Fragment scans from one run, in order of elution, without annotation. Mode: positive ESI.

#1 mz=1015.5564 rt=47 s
120.0553:4 150.0681:33 187.1039:7 212.1477:12 215.1006:26 243.0980:40 244.1008:9 268.1155:22 295.1543:10 298.1438:6 308.1169:6 313.2042:9 326.1390:7 420.1859:100 421.1883:20 479.2846:12 480.2845:6 503.2237:12 504.2320:5 804.3909:10 805.3987:4 1015.5570:11

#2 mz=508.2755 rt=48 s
86.0652:58 120.0549:11 150.0683:100 151.0716:10 167.0610:14 170.0755:39 179.0613:7 184.1499:80 185.1530:11 187.1023:8 212.1472:39 215.1016:20 220.1168:9 224.0862:21 243.0978:16 250.1051:8 268.1159:53 269.1204:8 295.1532:17 298.1457:16 326.1394:10 391.7390:8

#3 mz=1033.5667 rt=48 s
120.0535:4 150.0684:27 187.1035:5 212.1469:8 215.1011:16 243.0979:45 244.1012:6 268.1159:17 295.1543:7 313.2002:7 326.1401:5 420.1864:100 421.1897:26 479.2838:18 480.2861:5 503.2264:10 773.4434:4 804.3954:14 805.3969:6 1015.5554:17 1016.5579:12 1017.5617:4

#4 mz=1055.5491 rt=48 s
501.2625:1 536.2535:6 536.7626:3 537.2464:1 544.2360:2 660.2939:1 1011.5291:2 1037.5294:2 1038.5262:1 1055.5497:100

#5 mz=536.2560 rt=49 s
86.0657:10 150.0688:86 184.1521:9 212.1455:9 293.1296:7 308.1167:54 309.1215:13 353.1617:11 375.1729:16 376.6668:7 380.1532:7 389.1694:12 398.1760:10 468.7099:16 477.7133:8 478.2113:10 505.2393:10 514.2388:10 527.2477:18 527.7477:19 528.2673:7 536.2547:100

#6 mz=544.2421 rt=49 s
86.0659:14 120.0542:9 150.0686:100 151.0714:24 184.1497:16 212.1465:23 215.0975:10 295.1541:8 308.1187:48 309.1178:11 352.1392:9 378.2319:7 383.1595:13 424.1723:9 476.6970:10 479.1893:7 485.6992:12 486.2047:8 489.1761:25 507.1809:8 535.7453:7 544.2408:24

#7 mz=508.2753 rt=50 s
86.0652:70 120.0549:14 150.0675:97 151.0723:16 170.0761:44 171.0779:13 179.0617:17 184.1497:100 185.1531:12 187.1039:17 212.1475:58 213.1488:18 215.1000:32 224.0869:17 243.0975:20 268.1166:67 295.1528:15 298.1447:25 380.1840:15 405.7361:15 482.2372:12 505.2863:14

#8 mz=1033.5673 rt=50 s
120.0536:5 150.0677:24 184.1510:5 187.1021:7 212.1477:7 215.1019:20 243.0976:48 244.1031:7 268.1174:16 295.1546:12 326.1418:7 420.1852:100 421.1889:31 422.1929:5 479.2837:17 480.2865:6 503.2238:10 773.4464:5 804.3956:10 805.3940:8 1015.5620:19 1016.5596:11

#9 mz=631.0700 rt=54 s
466.1024:24 467.1111:3 468.1053:5 595.0941:100 596.0988:28 597.0923:39 598.0903:5 599.0900:3 631.0671:6

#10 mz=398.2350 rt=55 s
74.8998:1 114.1010:1 115.9324:7 131.0598:1 133.9455:5 135.0908:1 140.1205:1 151.9561:1 196.1840:1 200.1827:2 214.1991:11 240.1835:1 247.9179:1 282.2367:1 286.2280:4 300.2395:1 305.9709:1 331.9460:1 373.9555:1 382.3273:1 393.9687:1 398.2350:100

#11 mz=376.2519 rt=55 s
115.9314:2 130.9768:2 133.9449:3 135.0924:2 209.1120:6 275.1665:3 292.1896:12 293.1742:9 302.1767:16 303.1814:3 336.1109:2 343.2166:1 358.2500:1 376.2517:100

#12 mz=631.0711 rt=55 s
185.0621:4 203.0714:7 223.1927:7 278.0290:4 326.2367:3 337.1133:3 386.0457:3 394.0375:4 426.0897:3 466.1024:21 467.1131:4 468.0927:7 523.0359:4 595.0963:100 596.1001:31 597.0933:31 598.0912:7 622.0213:3 631.0697:6

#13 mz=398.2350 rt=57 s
72.9028:2 95.0195:2 110.0359:1 113.9388:2 115.9326:15 130.9769:2 131.9509:2 133.9455:7 140.1180:1 144.1149:2 151.9556:3 214.2009:17 228.2167:2 244.1713:2 247.9198:3 267.9365:1 272.2071:6 286.2241:4 331.9433:2 382.3246:2 393.9678:1 398.2352:100

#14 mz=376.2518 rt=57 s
162.0688:5 167.0004:5 209.1082:10 292.1913:10 293.1803:12 302.1777:23 358.2506:6 376.2525:100

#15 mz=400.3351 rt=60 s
97.0331:7 113.9369:9 115.9326:57 116.9345:7 125.9665:8 131.9500:6 133.9448:23 138.0660:8 158.1314:12 210.2039:12 214.2009:18 228.2160:100 229.2185:15 247.9213:6 254.1974:12 269.9226:7 272.2097:55 273.2156:17 316.9722:7 373.9582:6 393.9654:6 398.2321:7

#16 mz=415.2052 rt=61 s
91.0222:4 105.0407:4 107.0573:10 119.0589:100 120.0632:8 133.0396:4 135.0546:16

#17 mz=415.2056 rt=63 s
91.0241:4 105.0434:3 107.0561:6 119.0585:100 120.0624:10 135.0549:15

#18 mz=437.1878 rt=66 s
105.0403:23 165.0679:5 262.2025:17 263.2065:7 303.1117:7 306.1933:20 391.1602:5 437.1898:100

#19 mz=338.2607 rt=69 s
81.0362:6 93.0403:5 95.0563:5 96.0620:5 105.0416:8 107.0575:15 113.0312:7 121.0774:6 123.0900:6 125.0695:17 147.0944:19 164.1215:17 165.1057:100 166.1079:18 167.1054:5 182.1335:81 183.1336:14 216.1013:6 219.1593:11 320.2498:23 321.2521:5 338.2652:11

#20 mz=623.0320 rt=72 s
289.9309:6 290.9162:4 329.9485:4 331.9442:10 333.9382:4 351.9510:7 353.9478:4 373.9580:4 393.9640:20 413.9702:13 415.9668:13 455.9828:18 457.9819:5 475.9904:19 477.9855:34 478.9828:3 540.0038:88 541.0059:10 558.0153:29 623.0314:100

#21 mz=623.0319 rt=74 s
269.9234:5 287.9359:4 289.9310:6 291.9268:4 331.9442:11 351.9519:8 353.9468:5 373.9572:4 393.9638:21 395.9601:4 413.9713:13 415.9663:12 455.9827:19 457.9786:5 475.9899:21 477.9857:35 478.9850:4 540.0043:89 541.0063:10 558.0153:30 559.0190:4 623.0316:100

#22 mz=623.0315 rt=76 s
125.9660:4 269.9232:4 287.9358:4 289.9323:7 290.9167:4 329.9471:4 331.9438:11 333.9409:4 351.9518:9 353.9467:4 393.9641:22 413.9709:14 415.9670:13 455.9834:19 457.9793:6 475.9901:21 477.9861:35 540.0039:88 541.0069:10 558.0157:30 559.0172:4 623.0317:100

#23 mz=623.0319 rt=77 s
269.9239:4 289.9318:6 290.9167:4 331.9448:10 351.9513:7 353.9457:4 393.9638:21 413.9716:12 415.9666:13 455.9837:17 457.9781:5 475.9908:20 477.9858:33 478.9859:4 540.0038:85 541.0067:10 558.0156:28 559.0188:4 623.0319:100

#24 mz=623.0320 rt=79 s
125.9662:4 269.9237:4 289.9310:6 331.9437:10 351.9513:8 353.9476:4 373.9568:3 393.9643:19 413.9718:11 415.9661:11 455.9829:16 457.9797:6 475.9904:19 477.9856:32 478.9824:4 540.0039:82 541.0066:9 558.0154:27 623.0316:100

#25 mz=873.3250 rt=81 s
172.0918:13 217.1153:26 243.1341:14 245.1134:15 385.0704:17 413.0685:30 454.1320:57 455.1337:15 456.1321:13 482.1278:91 483.1301:19 601.2037:61 602.2080:26 629.1985:92 630.2003:35 698.2594:27 699.2572:14 726.2560:38 727.2573:25 845.3291:45 846.3340:31 873.3267:100

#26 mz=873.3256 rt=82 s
217.1158:39 243.1339:18 245.1147:12 385.0730:31 413.0687:29 454.1332:63 455.1357:19 482.1289:92 483.1324:22 601.2052:72 602.2104:34 603.2078:15 629.1998:91 630.2042:23 631.2036:15 698.2571:24 726.2543:36 727.2496:12 731.2421:15 845.3258:41 846.3344:31 873.3260:100

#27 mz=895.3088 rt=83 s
622.0314:3 804.2544:2 895.3069:100

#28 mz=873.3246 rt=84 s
172.0924:20 217.1156:32 243.1329:20 245.1142:18 385.0715:27 413.0695:28 454.1338:80 455.1352:24 482.1280:100 483.1319:19 601.2039:85 602.2065:34 629.2005:90 630.2055:30 631.1984:18 698.2592:42 699.2703:21 726.2553:49 727.2607:32 845.3273:52 846.3286:35 873.3238:98

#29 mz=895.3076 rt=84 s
315.1725:2 622.0344:2 867.3115:2 868.3188:2 895.3077:100

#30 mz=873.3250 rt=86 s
217.1170:25 245.1151:16 271.1302:12 385.0722:27 413.0703:28 454.1328:64 455.1407:21 482.1275:86 483.1303:23 601.2035:71 602.2112:24 629.2023:80 630.2010:33 631.2014:18 698.2629:36 699.2669:16 726.2551:60 727.2587:26 845.3266:53 846.3392:33 847.3306:15 873.3228:100

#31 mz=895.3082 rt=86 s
622.0295:3 867.3066:5 895.3075:100

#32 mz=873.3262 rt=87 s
217.1171:31 243.1346:18 245.1132:19 385.0722:31 413.0649:24 454.1330:53 455.1366:15 482.1251:62 483.1325:16 484.1252:14 601.2034:43 602.2038:23 629.2010:84 630.2020:32 631.1989:17 698.2589:32 726.2520:42 727.2501:15 731.2505:12 845.3275:43 846.3328:26 873.3238:100

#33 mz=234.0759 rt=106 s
103.0255:17 128.0247:7 130.9756:4 131.0235:7 147.0955:8 165.0492:8 178.0575:9 179.0647:19 180.0659:7 191.0555:8 204.0626:9 205.0688:7 206.0782:83 207.0814:9 217.0728:11 234.0751:100

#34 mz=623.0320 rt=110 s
269.9249:5 289.9315:7 290.9166:4 291.9272:4 331.9451:10 351.9515:8 353.9480:4 373.9573:4 393.9643:19 413.9713:12 415.9671:11 455.9828:17 457.9798:6 475.9905:19 477.9856:32 478.9830:4 540.0045:84 541.0068:10 558.0154:29 623.0318:100

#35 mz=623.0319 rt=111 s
269.9255:4 287.9361:4 289.9312:7 291.9282:4 329.9491:4 331.9446:11 351.9515:7 353.9477:4 373.9570:4 393.9642:19 395.9604:4 413.9714:14 415.9667:12 455.9830:18 457.9793:6 475.9897:21 477.9843:33 478.9860:4 540.0038:86 541.0061:10 558.0154:29 623.0319:100

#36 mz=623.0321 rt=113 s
269.9240:4 289.9307:6 290.9158:4 291.9271:4 331.9446:10 333.9399:3 351.9510:8 353.9471:4 393.9640:18 395.9586:4 413.9709:14 415.9674:12 455.9834:17 457.9799:5 475.9902:20 477.9850:32 540.0042:84 541.0062:10 558.0144:27 623.0320:100

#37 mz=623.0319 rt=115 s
269.9243:4 287.9358:4 289.9311:6 290.9150:3 331.9439:10 333.9406:4 351.9507:8 353.9460:4 373.9553:4 393.9633:18 413.9709:12 415.9674:12 455.9825:15 457.9790:5 475.9901:18 477.9863:31 540.0040:83 541.0082:9 558.0148:28 623.0316:100

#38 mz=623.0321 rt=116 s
269.9234:4 289.9318:8 290.9153:4 291.9272:4 331.9439:9 351.9514:7 353.9465:5 373.9563:3 393.9637:20 413.9702:13 415.9674:12 455.9828:18 457.9793:5 475.9899:19 477.9857:34 478.9860:4 540.0045:84 541.0070:10 558.0153:29 623.0323:100

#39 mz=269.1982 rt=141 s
67.0202:10 69.0354:6 79.0218:36 81.0380:21 91.0239:16 93.0398:41 95.0550:16 105.0444:6 107.0572:37 109.0737:7 111.0528:9 121.0745:42 122.0790:6 123.0905:10 135.0925:33 149.1104:11 153.1039:6 183.1185:28 205.1768:9 223.1888:100 224.1922:15 233.1730:5

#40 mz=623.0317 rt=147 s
269.9243:4 287.9368:4 289.9314:6 291.9270:4 331.9445:10 351.9508:8 353.9474:5 393.9637:18 413.9703:13 415.9668:12 455.9831:17 457.9796:5 475.9903:17 477.9858:33 478.9861:4 540.0041:80 541.0063:10 558.0163:27 623.0319:100

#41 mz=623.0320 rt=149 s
269.9247:4 289.9319:5 331.9442:9 351.9522:6 353.9477:4 373.9568:4 393.9638:18 395.9605:4 413.9712:12 415.9668:11 455.9833:15 457.9791:5 475.9910:19 477.9861:32 478.9868:4 540.0039:82 541.0074:10 558.0148:27 559.0175:4 623.0320:100

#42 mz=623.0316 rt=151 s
269.9240:4 289.9315:6 291.9272:4 329.9503:4 331.9440:10 351.9512:7 353.9482:4 373.9574:4 393.9651:19 413.9716:12 415.9671:11 455.9828:18 457.9792:5 475.9901:19 477.9861:30 540.0044:83 541.0070:10 558.0156:27 623.0317:100

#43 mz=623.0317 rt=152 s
289.9307:6 290.9156:4 331.9446:10 333.9409:4 351.9511:7 393.9642:19 413.9709:13 415.9670:11 455.9837:16 457.9792:6 475.9899:19 477.9852:33 478.9831:4 540.0045:84 541.0067:8 558.0157:27 623.0314:100

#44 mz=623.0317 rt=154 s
125.9664:4 269.9248:4 287.9362:4 289.9307:5 290.9153:4 331.9435:10 351.9513:7 353.9469:5 373.9572:4 393.9633:18 413.9704:12 415.9671:11 455.9828:17 457.9799:5 475.9903:18 477.9855:33 478.9834:4 540.0042:82 541.0059:9 558.0159:27 623.0316:100

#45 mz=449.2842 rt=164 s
105.0417:8 253.0894:4 264.0729:4 274.1700:12 290.2033:4 309.1603:5 341.1337:4 449.2809:100

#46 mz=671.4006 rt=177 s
288.1460:9 321.2244:5 515.3054:5 549.2903:4 600.3605:4 669.4199:4 671.3999:100

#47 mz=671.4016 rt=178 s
288.1471:14 289.1504:2 415.2470:2 515.3112:6 516.3184:2 533.2958:2 549.2857:2 671.4000:100

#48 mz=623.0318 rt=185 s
269.9241:4 289.9317:6 290.9155:4 329.9477:4 331.9442:12 351.9510:9 353.9470:5 373.9576:4 393.9635:20 413.9706:13 415.9662:12 455.9826:17 457.9786:5 475.9903:18 477.9859:32 478.9866:4 540.0041:90 541.0072:10 558.0145:29 623.0317:100

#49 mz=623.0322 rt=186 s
269.9228:4 289.9310:7 290.9155:5 329.9482:4 331.9442:11 351.9512:7 353.9463:4 373.9566:4 393.9639:20 395.9583:4 413.9704:13 415.9666:12 455.9832:18 457.9783:5 475.9900:20 477.9859:33 478.9850:4 540.0041:90 541.0079:12 558.0149:30 623.0323:100

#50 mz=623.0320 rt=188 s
289.9312:5 331.9441:9 351.9525:7 353.9471:4 393.9638:20 413.9708:11 415.9659:11 455.9832:15 457.9783:5 475.9903:17 477.9856:32 478.9853:4 540.0042:83 541.0071:9 558.0159:26 623.0317:100

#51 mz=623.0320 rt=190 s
269.9237:4 289.9308:7 290.9154:4 291.9275:4 311.9373:3 331.9444:10 351.9525:7 353.9467:4 393.9644:20 395.9605:4 413.9697:15 415.9675:12 455.9831:18 457.9793:6 475.9901:21 477.9857:36 478.9846:4 540.0039:89 541.0056:11 558.0143:29 559.0179:4 623.0322:100

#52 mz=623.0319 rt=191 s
125.9657:4 269.9234:4 287.9362:4 289.9315:6 331.9451:11 333.9397:4 351.9516:9 353.9466:5 373.9576:4 393.9637:22 413.9712:13 415.9661:12 455.9826:17 457.9796:5 475.9901:20 477.9853:33 478.9832:4 540.0039:85 541.0076:10 558.0145:27 559.0161:4 623.0312:100

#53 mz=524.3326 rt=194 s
123.0164:6 193.0616:6 282.1567:8 341.1993:10 382.2256:28 383.2338:6 506.3211:100 507.3231:29 508.3261:9 521.3104:7 522.3159:5 524.3339:51

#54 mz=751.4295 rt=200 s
177.0906:2 309.2321:2 341.1972:3 592.3795:4 636.3635:10 637.3623:6 751.4277:100

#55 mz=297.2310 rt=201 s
67.0199:5 69.0358:7 79.0221:10 81.0378:19 83.0544:12 93.0396:24 95.0558:43 97.0344:8 99.0168:5 107.0573:17 109.0732:16 113.0319:8 121.0745:12 135.0916:13 141.1030:7 153.1048:26 159.0966:9 169.1369:27 183.1182:100 184.1222:12 195.1542:5 251.2215:14

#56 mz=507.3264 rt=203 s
111.0139:1 155.0442:1 171.0442:1 243.1078:2 319.2107:1 341.2015:1 371.1909:1 381.1815:1 421.2098:1 507.3256:100

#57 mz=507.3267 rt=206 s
111.0162:1 171.0405:1 243.1089:1 319.0995:1 375.1660:2 381.1826:1 421.2215:2 453.2087:1 505.3156:1 507.3254:100

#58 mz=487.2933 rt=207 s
263.0323:34 264.0379:6 319.0984:68 320.1049:9 375.1638:100 376.1663:21 377.1670:4 393.1815:3 431.2295:6

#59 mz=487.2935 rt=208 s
263.0329:43 264.0369:7 319.0996:75 320.1026:11 375.1645:100 376.1671:27 377.1697:3 431.2291:8

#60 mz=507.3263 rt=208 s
135.0956:1 171.0390:2 230.0663:1 263.0310:1 319.0997:5 375.1660:6 376.1660:3 431.2201:1 432.2270:2 453.2109:4 454.2163:2 505.3067:2 507.3269:100

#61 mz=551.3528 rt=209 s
80.9173:3 319.1061:4 376.1651:3 377.1697:3 509.2767:24 510.2795:8 511.2818:4 551.3558:100

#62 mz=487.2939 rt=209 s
263.0331:36 264.0371:6 319.0995:69 320.1031:12 375.1650:100 376.1661:18 393.1748:3 431.2326:9

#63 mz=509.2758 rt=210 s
453.2112:10 506.3241:20 507.3252:100 509.2779:82

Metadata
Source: Moorena bouillonii
MS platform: impact HD
Study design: Crude extracts of field-collected -cultured Moorena bouillonii and related Lyngbya cyanobacteria from many tropical sites were profiled by LC-MS/MS for molecular networking. Samples include QC and analysis blanks; sites include shrimp-associated and non-associated collections.
Extract: dichloromethane-methanol (2:1)
Shrimp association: shrimp
Latitude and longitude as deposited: 5.89 N, 162.06 W
Material: cyanobacterial biomass
Setting: Palmyra Atoll
Dataset: Moorena bouillonii extracts
MassIVE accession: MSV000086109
